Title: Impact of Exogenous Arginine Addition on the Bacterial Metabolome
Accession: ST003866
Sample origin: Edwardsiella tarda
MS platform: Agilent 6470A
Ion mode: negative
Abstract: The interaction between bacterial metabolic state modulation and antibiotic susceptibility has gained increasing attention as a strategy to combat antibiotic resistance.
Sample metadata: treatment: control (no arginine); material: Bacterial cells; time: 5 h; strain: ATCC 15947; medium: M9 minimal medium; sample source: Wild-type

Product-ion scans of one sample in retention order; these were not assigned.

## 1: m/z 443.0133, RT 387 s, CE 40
68.9944 24
102.9555 78
112.9845 36
219.0642 100
238.9923 25
240.9889 31
246.9998 25
250.9922 28
264.9884 27
268.9838 23
270.9992 27
276.9900 45
278.9868 24
290.9879 37
314.9842 79
318.9805 23
322.9969 25
342.9770 71
362.9845 91
382.9891 66
402.9865 95
422.9994 81

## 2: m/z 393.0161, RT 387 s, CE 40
68.9942 24
92.9944 18
116.9272 38
216.9889 19
218.1671 50
226.9917 21
228.9873 24
240.9886 25
256.9843 18
264.9883 66
266.9849 33
278.9870 20
288.9910 22
292.9816 54
302.9842 24
304.9862 20
306.9807 23
312.9887 57
325.1315 25
332.9950 67
352.9808 100
372.9938 79

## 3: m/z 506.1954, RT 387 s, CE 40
78.9576 10
99.9245 6
100.9327 24
115.9195 100
116.9262 5
130.9428 53
152.9948 7
196.1408 4
241.1813 21
267.2324 6
313.9733 4
341.9841 10
437.9559 7
438.2256 11

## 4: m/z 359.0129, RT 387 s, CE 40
74.9894 17
92.9944 22
116.9940 11
202.9920 17
210.9539 12
230.9856 15
238.9916 11
240.9880 16
250.9914 27
252.9886 22
254.9850 81
268.9416 58
268.9829 14
270.9974 13
274.9921 27
278.9817 35
284.9745 22
290.9846 73
298.9909 34
318.9759 69
338.9830 72
342.9610 100

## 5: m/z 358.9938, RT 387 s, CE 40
74.9894 6
92.9944 8
202.9916 5
204.9899 5
222.9966 4
230.9853 5
240.9882 7
250.9919 8
252.9883 7
254.9855 26
268.9410 15
268.9815 5
271.0016 5
274.9916 9
278.9824 10
284.9734 8
290.9845 28
298.9919 13
318.9770 26
338.9825 21
342.9614 30
358.9916 100

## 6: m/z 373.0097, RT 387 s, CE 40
101.0595 9
178.9918 5
216.9880 10
226.9921 5
228.9887 23
232.1086 100
242.9857 5
248.9947 19
264.9883 21
266.9854 16
269.0025 14
284.9952 5
289.1794 20
290.1870 34
292.9813 16
312.9890 19
316.1667 18
318.1823 5
332.9912 17
352.9819 23
357.0139 6
358.2123 12

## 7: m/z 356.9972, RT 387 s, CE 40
92.9943 22
112.9842 9
116.9943 19
154.9916 13
202.9924 13
204.9882 11
218.1077 25
220.9833 9
228.9873 12
240.9885 32
243.1000 13
252.9880 9
256.9838 9
266.9853 58
268.9816 32
276.9875 38
288.9876 21
290.9859 20
296.9966 43
316.9800 100
336.9880 63
356.9931 66

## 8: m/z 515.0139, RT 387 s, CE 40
146.9600 52
152.9955 13
174.9550 100
242.9431 46
264.9889 22
270.9992 16
287.2225 56
291.0047 16
302.9850 37
310.9305 12
311.0146 13
322.9945 15
330.9771 30
331.0175 13
350.9827 29
370.9943 16
390.9983 17
411.0068 11
414.9807 11
454.9921 15
495.0098 17
515.0132 21

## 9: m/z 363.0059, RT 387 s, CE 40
116.9948 8
130.9817 12
158.9773 18
190.9920 14
214.9911 11
216.9888 9
226.9653 9
226.9926 9
228.9885 20
234.9984 10
246.9991 9
252.9878 15
256.9835 27
262.9919 18
266.9854 15
274.9903 11
282.9991 15
294.9781 17
302.9844 100
314.9836 14
322.9912 74
342.9892 57

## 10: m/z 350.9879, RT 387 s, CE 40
116.9946 9
166.9913 13
178.9912 17
194.9863 10
214.9919 16
216.9884 28
218.0844 20
240.9878 19
242.9864 10
244.9828 20
246.9990 11
250.9930 10
262.9919 14
264.9897 17
266.9827 15
270.9994 15
282.9813 9
290.9845 95
302.9845 24
310.9920 48
330.9912 48
350.9875 100

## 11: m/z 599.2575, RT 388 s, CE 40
68.9945 3
78.9577 6
110.9840 3
112.9840 4
115.9193 3
152.9940 2
167.0106 2
216.9880 2
220.8258 11
288.9873 3
295.2638 100
296.2680 3
326.9846 5
338.9856 3
364.9814 2
374.9872 3
391.0162 3
435.0004 4
463.2831 45
531.2703 19
559.0082 4
579.0227 5

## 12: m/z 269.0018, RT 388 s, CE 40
72.9918 33
78.9577 36
92.9946 6
108.9895 7
116.9944 10
129.0544 12
154.9912 11
172.8850 20
178.9917 12
182.9872 10
188.9964 9
198.9990 5
200.8804 23
200.9958 6
202.9926 7
209.0029 11
218.0100 20
220.9821 11
228.9883 100
240.9891 23
248.9967 81
269.0049 47

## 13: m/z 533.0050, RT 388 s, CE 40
217.9984 18
252.9891 10
288.9879 29
290.9865 13
295.2638 37
296.2674 100
297.2711 19
302.9860 17
308.9957 29
329.0023 19
340.9829 14
349.0096 21
368.9776 17
369.0209 8
389.0268 8
408.9877 9
464.2846 43
465.2880 16
472.9889 8
492.9953 8
513.0103 9
533.0098 17

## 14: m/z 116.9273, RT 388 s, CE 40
99.9245 19
100.9248 2
116.9276 100

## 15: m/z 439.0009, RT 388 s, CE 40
92.9947 17
112.9845 15
216.9881 18
222.8306 20
228.9896 20
241.1800 69
242.1841 21
264.9890 21
266.9866 27
288.9893 16
290.9877 22
302.9833 30
314.9862 20
330.9787 32
338.9825 42
350.9892 18
358.9854 39
378.9799 71
398.9912 54
418.9965 54
420.9580 17
439.0023 100

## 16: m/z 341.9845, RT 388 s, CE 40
63.9612 13
64.9690 45
68.9943 3
91.9799 13
121.9906 9
138.9088 3
206.8972 8
214.9909 4
216.9876 4
252.9877 3
253.9902 3
256.9824 3
262.0768 2
262.9936 5
266.9849 3
274.0779 5
274.8837 2
282.9986 4
302.9840 15
322.0023 3
322.9915 13
341.9841 100

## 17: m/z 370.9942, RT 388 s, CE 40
92.9944 25
116.9946 14
178.9919 13
214.9918 18
216.9888 32
242.9870 16
244.9819 18
246.9990 13
254.9864 14
262.9915 21
264.9883 26
266.9850 44
270.9988 13
283.0020 15
286.9893 19
290.9834 61
302.9837 55
304.9837 13
310.9929 33
330.9855 58
350.9835 72
370.9895 100

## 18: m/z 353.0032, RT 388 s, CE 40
92.9945 20
96.9588 33
102.9476 31
116.9941 16
146.9374 22
148.9565 23
178.9914 22
204.9889 21
216.9887 59
228.9882 47
244.9837 19
248.9965 31
252.9898 20
264.9877 83
266.9855 100
272.9984 25
284.9962 20
292.9803 61
302.9876 16
304.9860 17
312.9877 80
332.9842 73

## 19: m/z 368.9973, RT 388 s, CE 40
116.9940 8
164.9263 13
178.9902 8
202.9905 8
216.9888 20
218.1618 23
232.9819 9
238.9915 9
240.9873 18
244.9823 18
252.9885 24
264.9884 23
268.9796 14
278.9846 15
280.9803 14
282.9777 12
288.9868 32
300.9876 16
308.9955 30
328.9806 100
340.9814 10
348.9881 59

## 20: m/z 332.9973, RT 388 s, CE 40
92.9943 16
112.9842 19
116.9945 20
140.9946 16
178.9916 38
188.9961 16
197.0009 19
204.9892 16
206.9869 19
216.9882 76
226.9928 22
228.9866 39
244.9814 52
248.9945 31
252.9872 67
264.9880 100
266.9850 95
273.0007 62
284.9950 23
292.9860 91
304.9832 17
312.9875 92

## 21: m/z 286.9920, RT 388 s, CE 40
92.9940 3
116.9945 6
140.9949 4
154.9917 5
170.9853 4
176.9941 2
178.9918 8
182.9850 3
190.9917 6
192.9872 3
198.9971 3
202.9915 3
206.9852 6
216.9886 23
218.9855 7
220.9832 4
226.9922 19
238.9922 7
247.0001 20
266.9846 100
269.1740 3
286.9910 68

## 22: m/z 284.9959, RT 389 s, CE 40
78.9579 4
115.9195 7
116.9942 7
128.9946 6
148.9553 7
154.9917 5
166.9920 5
176.9951 5
178.9917 38
194.9867 6
197.0017 5
198.9978 5
214.9930 7
216.9885 67
221.2043 8
224.9951 10
228.9885 6
236.9953 6
244.9822 70
256.9842 7
264.9884 100
268.9425 22

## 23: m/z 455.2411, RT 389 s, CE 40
78.9575 5
112.9840 5
185.0209 4
227.2010 5
240.9883 13
269.2107 7
285.2067 11
286.9931 4
287.2226 100
288.9901 4
290.9857 44
310.9923 24
326.9820 7
328.9857 5
330.9978 15
351.0058 8
354.9841 6
374.9845 10
394.9906 8
414.9867 6
434.9984 9
455.2408 53

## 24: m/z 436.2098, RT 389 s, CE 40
64.9690 6
78.9578 7
79.9561 21
96.9588 11
111.9863 4
127.1114 5
141.9562 3
187.9930 2
195.1742 2
196.0370 3
218.9856 11
239.1647 25
252.9882 3
267.2321 4
268.2361 14
272.9940 3
293.0034 3
311.9742 100
312.9721 3
418.9617 2
436.2040 14

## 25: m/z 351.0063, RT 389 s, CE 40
116.9944 12
166.9913 10
178.9921 15
194.9864 12
206.9867 9
214.9927 19
216.9886 34
234.9980 10
240.9885 19
242.9866 11
244.9833 23
247.0012 13
250.9921 16
262.9928 13
264.9876 16
266.9828 23
270.9992 16
282.9805 12
290.9841 100
302.9849 29
310.9932 52
330.9931 61

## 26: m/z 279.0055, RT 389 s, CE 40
68.9946 7
92.9945 17
96.9589 23
116.9946 14
140.9942 12
142.9920 7
152.9950 8
190.9919 50
192.9892 15
202.9920 7
210.9988 39
211.1339 11
218.9865 58
219.2255 12
219.2519 6
228.9891 8
230.9863 7
231.0072 28
238.9928 100
250.9946 6
251.0244 8
259.0008 86

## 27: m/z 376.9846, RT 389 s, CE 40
92.9946 34
104.9523 26
202.9919 20
233.1123 20
240.9878 81
242.9848 31
252.9886 26
266.9857 34
268.9834 80
276.9866 50
284.9737 50
288.9881 55
290.9849 60
292.9819 93
296.9920 53
308.9952 24
316.9813 100
328.9814 26
336.9890 85
342.9626 25
356.9875 91
358.9929 54

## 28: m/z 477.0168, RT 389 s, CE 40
214.9925 36
264.9875 100
273.0736 72
288.9902 54
290.9872 50
292.9841 61
300.9912 47
302.9878 55
312.9887 58
326.9858 38
328.9867 39
330.9803 44
332.9960 87
341.0628 76
348.9908 47
352.9980 63
356.9954 45
376.9849 83
396.9839 97
416.9862 98
436.9980 91
456.9974 93

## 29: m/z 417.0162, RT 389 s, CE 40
178.9924 22
216.9885 25
219.9021 27
228.9893 24
240.9879 57
248.9956 24
252.9881 63
266.9842 31
272.9958 54
280.9853 23
288.9886 64
290.9845 79
293.0008 22
308.9956 32
313.0073 21
316.9819 48
326.9855 23
328.9825 38
336.9890 60
356.9795 84
376.9812 84
396.9903 100

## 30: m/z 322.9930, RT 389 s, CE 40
92.9943 10
116.9945 10
154.9914 6
166.9921 9
178.9920 12
192.9891 6
198.9989 9
214.9921 19
216.9886 50
218.9307 14
219.0047 7
228.9884 6
232.9835 6
234.9997 14
242.9857 14
252.9876 9
254.9833 20
256.9844 7
262.9928 29
282.9815 54
302.9832 75
322.9894 100

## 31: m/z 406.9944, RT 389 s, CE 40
78.9578 13
92.9946 15
152.9946 25
170.9867 12
216.9894 14
219.9788 22
250.9931 16
252.9886 22
254.9871 14
276.9888 14
286.9938 13
290.9842 33
302.9876 14
306.9994 17
316.9848 15
318.9789 28
326.9837 58
338.9886 16
346.9872 40
366.9815 79
386.9873 60
406.9985 100

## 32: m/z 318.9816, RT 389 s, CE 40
92.9945 12
116.9944 32
118.9913 14
154.9915 12
179.1068 11
182.9864 12
202.9923 16
204.9889 26
207.1017 23
228.9884 11
232.9836 28
238.9921 22
250.9924 15
251.1263 24
252.9886 11
254.9837 16
258.9997 22
270.9821 16
278.9832 100
290.9852 22
298.9916 60
318.9846 95

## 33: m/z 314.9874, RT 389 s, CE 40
68.9944 17
110.9747 6
112.9842 15
116.9947 5
178.9913 13
206.9868 5
210.9986 4
214.9921 5
216.9884 12
226.9919 12
228.9884 24
231.0049 5
235.0001 5
244.9833 12
246.9991 12
254.9868 7
255.0089 4
264.9901 6
266.9849 41
274.9921 18
294.9763 43
314.9830 100

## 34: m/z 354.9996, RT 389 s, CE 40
154.9917 20
170.9863 14
190.9930 16
210.9985 20
216.9886 17
218.9865 33
219.9432 20
226.9922 19
228.9884 32
231.0060 14
240.9885 18
246.9989 16
254.9871 16
264.9886 20
266.9843 48
274.9925 34
294.9816 31
295.0046 14
297.9585 18
306.9787 16
314.9834 100
334.9911 54

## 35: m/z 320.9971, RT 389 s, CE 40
92.9944 24
116.9272 68
116.9945 14
194.9862 11
204.9885 32
209.1541 58
212.9956 14
214.9920 13
216.9888 32
221.0010 12
232.9830 15
236.9950 19
240.9883 73
252.9870 66
253.1447 19
254.9848 67
260.9968 49
272.9958 37
280.9840 58
281.0062 20
300.9861 86
320.9940 100

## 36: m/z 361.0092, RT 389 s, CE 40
68.9944 19
92.9946 10
112.9848 12
146.9869 12
178.9920 11
214.9928 15
216.9897 15
221.1203 12
228.9893 17
250.9935 11
252.9885 80
254.9864 15
264.9897 17
266.9866 11
272.9952 38
280.9820 63
290.9853 34
292.9869 18
300.9884 94
320.9952 70
340.9881 100
344.9594 20

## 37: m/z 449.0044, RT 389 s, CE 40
240.9895 39
252.9897 32
256.9844 28
260.9958 26
264.9873 69
266.9869 29
276.9903 30
278.9876 27
281.2483 30
284.9958 44
300.9859 43
302.9865 35
305.0013 44
322.9940 21
325.0047 27
340.9823 46
348.9893 46
368.9794 56
388.9857 63
408.9879 61
428.9973 59
449.0059 100

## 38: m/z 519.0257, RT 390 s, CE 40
78.9577 73
96.9684 25
134.0461 100
180.0343 10
211.0003 13
248.0978 15
264.9890 16
278.9869 9
302.9849 9
314.9862 76
315.0256 8
326.9864 9
328.9843 8
334.9917 45
350.9879 9
354.9978 38
375.0036 37
395.0148 26
398.9892 11
438.9917 9
479.0085 11
499.0118 15

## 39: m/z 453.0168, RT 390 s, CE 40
112.9843 100
180.9719 19
219.2592 9
228.9880 5
240.9879 10
248.9598 35
276.9884 7
278.9858 8
285.2065 14
288.9896 7
304.9828 5
306.9821 6
324.9901 9
326.9854 6
328.9773 10
348.9917 6
352.9809 11
364.9891 7
372.9895 9
392.9810 11
412.9853 11
432.9948 11

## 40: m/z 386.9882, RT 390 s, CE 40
112.9845 24
202.9928 23
216.9887 48
218.1875 57
222.9986 42
238.9920 28
240.9886 47
243.0054 26
251.1260 55
254.9853 35
263.0129 26
266.9865 27
278.9829 36
282.9804 68
286.9947 26
290.9845 35
302.9861 36
306.9832 45
318.9848 26
326.9827 98
346.9908 100
366.9880 91

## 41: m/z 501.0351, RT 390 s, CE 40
228.9879 17
240.9886 23
264.9914 24
276.9879 78
288.9892 18
290.9853 67
296.9945 100
317.0007 68
326.9870 15
328.9841 28
337.0093 59
340.9865 17
352.9869 16
356.9783 32
357.0232 41
376.9828 25
380.9917 18
396.9870 18
400.9977 17
440.9923 39
461.0047 31
480.9996 28

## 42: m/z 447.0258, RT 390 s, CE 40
146.9599 51
174.9549 100
228.9887 7
234.9990 9
242.9433 48
252.9893 11
262.9933 11
278.9873 9
282.9997 16
290.9845 20
298.9904 27
302.9857 12
318.9830 12
326.9910 11
338.9858 17
340.9810 17
346.9921 14
358.9956 9
366.9920 19
386.9894 16
406.9895 19
426.9930 27

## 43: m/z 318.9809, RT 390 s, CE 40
92.9943 11
116.9945 25
118.9913 19
154.9916 18
166.9916 11
182.9867 10
190.9925 11
202.9921 14
204.9888 22
207.1018 14
219.9971 11
232.9833 24
238.9919 21
250.9930 16
251.1260 73
254.9849 13
259.0013 18
270.9824 12
278.9830 94
290.9857 22
298.9932 74
318.9845 100

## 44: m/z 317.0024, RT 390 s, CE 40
112.9844 100
116.9944 2
180.9721 10
190.9920 3
228.9882 8
240.9886 2
248.9599 2
248.9951 3
256.9818 10
266.9854 8
268.9817 3
276.9886 11
296.9966 12

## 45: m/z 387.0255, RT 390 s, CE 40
112.9841 19
202.9921 26
216.9889 38
220.0623 33
222.9981 43
240.9885 37
243.0044 22
250.9921 19
251.1257 85
252.9887 22
254.9855 23
263.0103 21
278.9809 23
282.9805 54
286.9927 21
290.9833 30
302.9854 26
306.9812 42
318.9774 26
326.9829 83
346.9893 82
366.9768 100

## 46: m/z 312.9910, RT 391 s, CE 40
92.9944 19
116.9947 8
140.9944 15
178.9915 27
197.0023 8
206.9858 16
212.9966 8
216.9879 32
218.1876 28
224.9963 10
226.9922 10
228.9879 22
233.0023 13
242.9850 26
244.9818 38
246.9988 9
248.9962 13
252.9875 84
264.9874 35
272.9984 100
285.1024 10
292.9857 95

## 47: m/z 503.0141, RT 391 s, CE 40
78.9579 15
92.9941 16
228.9871 14
238.9921 13
240.9865 14
252.9878 14
267.2330 100
276.9886 15
288.9876 12
290.9837 41
310.9915 13
318.9774 18
326.9872 17
338.9852 16
358.9937 16
378.9892 18
402.9914 23
422.9928 27
435.2482 53
442.9966 29
462.9906 16
483.0104 27

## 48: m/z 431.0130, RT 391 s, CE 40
68.9946 23
78.9580 38
158.9774 26
222.9976 29
226.9918 28
240.9889 39
246.9992 30
262.9921 27
264.9896 41
266.9848 27
278.9867 35
302.9834 84
306.9823 40
314.9886 36
330.9839 47
340.9826 24
342.9857 41
350.9842 93
362.9924 37
370.9896 79
390.9890 100
410.9980 96

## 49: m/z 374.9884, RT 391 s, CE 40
68.9944 11
102.9555 32
112.9845 12
170.9865 16
216.9884 13
218.9868 15
226.9914 11
228.9885 15
232.1083 49
233.1119 13
240.9885 18
264.9881 15
266.9839 18
268.9818 15
274.9934 16
290.1853 17
294.9997 11
306.9771 16
314.9828 57
334.9846 42
354.9777 58
374.9870 100

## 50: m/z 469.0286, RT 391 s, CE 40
219.9052 30
228.9889 21
264.9894 100
266.9867 18
278.9865 31
284.9957 74
300.9898 26
302.9876 28
305.0037 87
314.9859 19
316.9832 18
325.0088 42
328.9836 18
344.9764 20
345.0204 31
348.9934 24
364.9845 26
368.9883 26
388.9846 40
408.9851 32
428.9892 26
448.9852 37

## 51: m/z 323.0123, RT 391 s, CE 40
92.9943 10
116.9947 12
166.9918 7
178.9926 15
192.9893 7
198.9989 9
214.9926 19
216.9887 53
219.0053 7
228.9893 6
232.9849 9
234.9996 19
236.9954 6
242.9854 15
252.9867 11
254.9828 24
256.9842 9
262.9926 30
266.9865 9
282.9821 61
283.0034 15
302.9832 100

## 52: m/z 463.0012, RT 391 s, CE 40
78.9577 2
110.9840 3
185.0212 3
295.2642 100

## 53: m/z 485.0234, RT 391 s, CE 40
78.9578 21
113.0963 5
140.0106 8
152.9958 4
196.0374 8
214.0489 4
252.9907 5
269.2121 10
270.2166 5
285.2088 5
287.2227 100
288.2261 44
288.9895 4
290.9835 7
300.9904 4
320.9978 4
340.9804 9
360.9911 4
404.9902 6
424.9980 6
444.9980 6
464.9990 4

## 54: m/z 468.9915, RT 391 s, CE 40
216.9893 19
218.1784 29
218.2054 54
228.9890 28
252.9884 18
264.9885 100
266.9857 20
278.9849 42
284.9959 80
300.9903 25
305.0027 90
325.0087 55
342.9789 19
344.9766 25
345.0132 31
348.9928 25
364.9866 29
368.9991 27
388.9841 35
408.9931 29
428.9973 39
448.9935 42

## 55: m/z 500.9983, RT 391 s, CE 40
218.9144 76
240.9891 43
276.9886 82
278.9860 21
290.9857 66
296.9952 100
317.0043 63
326.9872 21
328.9854 29
332.9917 20
337.0088 51
352.9833 22
356.9714 49
357.0164 34
360.9929 21
376.9831 35
396.9906 32
400.9992 30
440.9927 33
460.9992 22
481.0056 30
501.0037 69

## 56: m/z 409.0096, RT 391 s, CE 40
68.9945 17
241.1807 47
252.9885 42
254.9864 18
264.9896 25
272.9970 17
273.0742 22
280.9812 36
288.9884 32
290.9866 22
300.9887 39
302.9826 38
304.9822 100
308.9880 26
320.9971 16
324.9875 36
328.9818 43
340.9818 37
341.0635 25
348.9889 45
368.9759 72
388.9935 63

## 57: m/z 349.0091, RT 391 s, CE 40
68.9948 7
92.9946 9
178.9919 7
202.9918 10
204.9885 5
216.9884 15
218.9735 16
221.0016 6
222.9990 5
232.9841 8
238.9921 7
240.9878 41
244.9834 7
252.9883 13
268.9828 35
278.9830 14
280.9807 13
282.9812 9
288.9884 56
300.9907 13
308.9955 41
328.9801 100

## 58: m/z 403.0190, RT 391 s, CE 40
92.9945 28
115.9197 63
130.9432 76
190.9920 31
198.9306 29
226.9924 25
228.9884 36
238.9926 27
266.9847 47
267.2323 26
274.9935 32
276.9896 33
278.9837 80
298.9908 61
302.9825 76
314.9845 92
316.9815 36
318.9981 25
322.9931 75
342.9776 98
362.9850 100
382.9930 66

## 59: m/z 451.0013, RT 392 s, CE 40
226.9917 30
240.9883 64
246.9981 63
264.9902 25
267.0093 48
276.9901 37
278.9838 70
287.0113 38
302.9884 30
306.9815 90
307.0169 33
314.9868 39
326.9843 62
340.9857 33
342.9822 31
346.9921 56
350.9860 60
362.9893 33
370.9851 52
390.9783 100
410.9860 67
430.9913 86

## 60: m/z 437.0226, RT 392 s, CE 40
78.9578 29
216.9884 20
239.1646 44
240.9890 22
252.9880 64
266.9857 44
267.2324 30
268.2359 100
272.9950 67
288.9850 28
290.9839 31
293.0027 43
308.9950 24
312.9761 21
313.0116 30
316.9803 29
336.9876 26
356.9948 38
376.9834 50
396.9910 51
416.9924 38
418.9594 47
